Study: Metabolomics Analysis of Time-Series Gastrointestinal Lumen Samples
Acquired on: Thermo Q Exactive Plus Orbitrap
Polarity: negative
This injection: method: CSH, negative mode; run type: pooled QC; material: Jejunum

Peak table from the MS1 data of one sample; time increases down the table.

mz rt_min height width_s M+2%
361.1983 1.47 1.3e5 2 -
335.1748 1.48 3.5e5 3 -
435.2046 1.48 2.3e5 2 -
212.9258 1.49 2.5e5 2 -
441.2218 1.49 2.2e5 3 -
212.1331 1.49 9.6e5 4 -
286.9105 1.49 5.4e5 5 -
155.0000 1.49 4.3e5 71 -
288.9075 1.49 3.1e5 6 -
309.2033 1.50 9.9e5 3 -
325.1836 1.50 5.5e5 4 -
515.3203 1.50 3.2e5 3 -
327.1793 1.50 2.4e5 4 -
178.9436 1.50 1.6e5 4 -
282.2505 1.50 1.6e5 5 -
401.1647 1.50 1.2e5 3 -
323.1879 1.51 5.7e5 4 -
391.2067 1.51 1.2e5 2 -
253.2162 1.52 6.3e5 4 -
553.2942 1.52 4.1e5 4 -
187.0960 1.52 2.9e5 4 -
292.8902 1.52 2.6e5 7 -
200.9484 1.52 1.8e5 5 -
157.1217 1.53 6.3e5 5 -
607.3832 1.53 5.5e5 4 -
173.9559 1.53 5.2e5 20 -
335.0760 1.53 3.6e5 6 -
353.0864 1.53 1.6e5 6 -
234.8707 1.53 1.1e5 3 -
310.9008 1.53 2.4e5 6 -
236.9700 1.53 1.3e5 15 -
212.0137 1.54 8.5e5 4 -
739.4098 1.54 3.9e5 4 -
139.0053 1.54 2.6e5 7 -
511.3016 1.54 1.8e5 3 -
262.0198 1.54 1.4e5 7 -
213.0887 1.54 1.4e5 3 -
220.0186 1.54 1.2e5 6 -
141.9807 1.54 1.1e5 4 -
237.8699 1.54 1.0e5 16 -
212.1272 1.55 8.8e5 5 -
428.3150 1.55 4.8e5 4 -
325.2733 1.55 4.6e5 4 -
202.9441 1.55 4.0e5 14 -
311.1674 1.55 2.1e5 6 -
439.2708 1.55 1.9e5 4 -
163.1111 1.55 1.8e5 8 -
240.8692 1.55 1.6e5 6 -
175.9515 1.55 1.1e5 7 -
409.2033 1.56 5.9e5 3 22
556.3150 1.56 1.5e5 3 -
186.1120 1.56 1.4e5 4 -
266.2196 1.56 1.4e5 3 -
417.2393 1.56 1.4e5 2 -
201.9480 1.56 1.3e5 13 -
662.3630 1.56 3.2e5 4 -
487.1803 1.56 2.7e5 3 -
157.0852 1.56 2.4e5 4 -
171.1373 1.56 2.4e5 3 -
124.9666 1.56 2.1e5 6 -
563.3442 1.56 1.2e5 2 -
145.0899 1.56 1.2e5 3 -
213.1359 1.56 1.1e5 9 -
566.3439 1.57 6.5e5 3 -
395.2183 1.57 2.7e5 5 -
506.3224 1.57 2.1e5 3 -
174.9604 1.57 1.0e5 3 -
265.2160 1.58 6.7e5 3 -
212.0581 1.58 5.6e5 34 -
213.1322 1.58 1.4e5 11 -
269.2475 1.58 1.4e5 5 -
582.3402 1.58 1.2e5 4 -
659.5053 1.58 3.7e5 3 -
423.2192 1.59 1.1e6 3 106
283.2418 1.59 8.8e5 3 -
427.2098 1.59 5.2e5 3 -
655.4708 1.59 3.5e5 3 -
512.2814 1.59 3.4e5 3 -
385.1897 1.59 3.3e5 3 -
471.2172 1.59 2.4e5 3 -
211.2261 1.59 1.9e5 4 -
411.2136 1.59 1.8e5 3 -
212.0957 1.60 1.9e5 12 -
606.3757 1.61 1.4e5 2 -
238.8690 1.61 1.3e5 4 -
234.9194 1.62 3.1e5 20 -
397.2575 1.62 5.9e5 3 -
394.3307 1.62 1.2e5 4 -
234.9743 1.63 3.5e5 28 -
137.0258 1.63 3.3e5 4 -
314.9264 1.63 3.3e5 11 -
299.0048 1.63 1.6e5 5 -
202.9857 1.63 1.5e5 5 -
223.0187 1.63 1.1e5 5 -
139.0052 1.64 3.8e5 4 -
393.2935 1.64 1.1e5 8 -
434.8591 1.64 1.1e5 2 -
212.0144 1.64 9.0e5 2 -
374.8928 1.64 1.8e5 3 -
436.2812 1.66 6.3e5 3 -
210.9303 1.66 5.9e5 19 -
233.9228 1.66 2.6e5 6 -
236.9150 1.66 1.3e5 5 -
352.9273 1.66 1.2e5 8 -
568.3596 1.67 8.7e5 7 -
409.2034 1.67 7.2e5 2 33
347.2420 1.67 3.3e5 3 -
585.4900 1.67 2.6e5 3 -
487.1807 1.67 2.6e5 2 -
142.0186 1.67 2.5e5 27 -
397.2018 1.67 1.7e5 7 -
186.1121 1.67 1.7e5 3 -
435.2733 1.67 1.7e5 3 -
540.3651 1.67 1.5e5 3 -
298.1284 1.67 1.3e5 2 -
212.1269 1.67 8.9e5 9 -
137.0257 1.67 3.7e5 2 -
417.2218 1.67 2.9e5 4 -
555.4605 1.67 2.7e5 2 -
493.2078 1.67 1.4e5 2 -
212.0205 1.68 9.1e5 8 -
489.2756 1.68 6.8e5 5 -
353.1948 1.68 6.4e5 4 -
427.1804 1.68 5.5e5 3 28
507.4397 1.68 3.5e5 3 -
341.2680 1.68 3.5e5 4 -
339.2104 1.68 2.8e5 3 -
209.9329 1.68 1.5e5 2 -
299.2212 1.68 1.3e5 4 -
321.2033 1.69 3.0e5 3 -
529.4213 1.69 2.6e5 3 -
304.2099 1.69 1.5e5 2 -
311.1750 1.69 1.6e5 3 -
337.1989 1.69 1.3e5 3 -
135.0342 1.70 1.9e5 7 -
212.0482 1.70 1.5e5 3 -
387.2292 1.71 8.9e5 4 -
212.0142 1.71 8.8e5 4 -
212.0547 1.71 3.1e5 14 -
397.2576 1.71 2.8e5 3 -
254.9597 1.71 2.6e5 11 -
396.9291 1.71 1.8e5 4 -
116.9707 1.71 1.6e5 6 -
279.2316 1.72 3.3e5 4 -
288.9075 1.72 2.5e5 9 -
307.2265 1.72 5.9e5 4 -
156.9418 1.72 3.1e5 29 -
246.9800 1.72 1.7e5 3 -
116.9268 1.73 1.5e5 4 -
137.0258 1.75 4.0e5 5 -
135.0341 1.75 1.6e5 2 -
292.9446 1.75 1.6e5 6 -
213.0215 1.75 1.2e5 2 -
175.9515 1.75 1.1e5 4 -
174.9522 1.76 9.4e5 27 -
286.9106 1.76 5.4e5 9 -
232.9780 1.76 4.8e5 20 -
155.9452 1.76 3.5e5 11 -
469.2637 1.76 2.2e5 4 -
212.9263 1.76 2.2e5 5 -
544.3150 1.76 1.8e5 2 -
332.2692 1.76 1.7e5 3 -
405.2394 1.76 1.6e5 2 -
606.3757 1.76 1.5e5 2 -
445.2200 1.76 1.5e5 4 -
261.1331 1.76 1.4e5 3 -
201.9480 1.76 1.2e5 3 -
323.2191 1.76 1.2e5 3 -
393.2828 1.76 1.1e5 8 -
650.3629 1.76 3.6e5 3 -
570.3399 1.76 1.2e5 2 -
554.3438 1.77 6.5e5 3 -
494.3229 1.77 2.5e5 2 -
135.0341 1.77 2.2e5 8 -
370.2427 1.77 1.6e5 5 -
505.3730 1.77 1.2e5 4 -
337.2138 1.78 2.0e5 2 -
362.1936 1.78 1.5e5 4 -
635.5053 1.79 9.3e5 3 -
382.2945 1.79 5.6e5 3 -
447.2171 1.79 4.3e5 4 -
368.2454 1.79 4.1e5 9 -
325.2134 1.79 3.6e5 4 -
387.2137 1.79 3.5e5 3 -
369.2393 1.79 7.8e5 5 -
488.2818 1.79 5.5e5 3 -
358.2502 1.79 4.4e5 3 -
461.2203 1.79 3.0e5 3 -
812.5792 1.79 2.8e5 2 -
313.2162 1.79 2.6e5 3 -
212.1003 1.79 1.4e5 12 -
371.2185 1.80 5.8e5 3 -
466.2917 1.80 5.2e5 3 -
244.0633 1.80 2.8e5 62 -
363.1870 1.80 2.6e5 3 -
212.0141 1.81 9.5e5 2 -
467.2370 1.81 4.1e5 3 -
259.2422 1.81 2.4e5 3 -
361.1902 1.81 6.6e5 4 -
212.1334 1.82 8.4e5 3 -
